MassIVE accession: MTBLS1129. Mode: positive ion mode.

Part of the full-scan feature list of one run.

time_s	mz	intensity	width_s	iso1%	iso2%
61	231.909	9.0e3	1	-	-
62	300.006	7.5e3	7	-	-
62	275.090	6.6e3	6	-	-
64	279.092	7.0e3	59	-	-
65	267.059	8.5e3	3	-	-
65	267.056	9.3e3	3	-	-
65	127.050	1.0e4	3	-	-
66	189.007	7.3e3	3	-	-
71	294.154	1.9e4	5	15	-
71	258.133	7.1e3	3	17	-
72	280.092	2.0e4	6	-	-
72	246.135	6.2e3	3	-	-
74	158.961	6.1e3	23	-	-
75	255.945	7.0e3	19	-	-
76	130.967	1.2e4	52	-	-
76	268.103	6.7e3	3	-	-
76	136.062	6.1e3	6	-	-
77	348.069	1.1e4	6	11	-
78	110.008	2.6e4	52	-	-
78	141.958	2.4e4	52	-	-
78	218.142	4.6e4	6	10	-
79	246.132	1.0e4	10	-	-
80	236.070	2.2e4	19	-	-
82	236.073	2.2e4	2	-	-
83	209.098	7.3e3	6	-	-
87	249.634	9.7e3	2	25	-
89	306.081	2.2e4	6	-	-
89	322.055	7.6e3	7	-	-
89	284.099	1.2e4	6	-	-
89	159.027	1.2e4	8	-	-
89	574.159	7.2e3	4	30	-
89	371.051	6.3e3	6	-	-
90	353.041	1.9e4	6	14	-
90	220.999	1.2e4	6	-	-
90	229.155	8.6e3	3	-	-
91	308.047	7.5e3	8	-	-
91	241.981	3.2e4	2	-	-
91	88.953	2.3e4	2	-	-
91	141.000	1.9e4	4	-	-
91	77.039	1.6e4	1	-	-
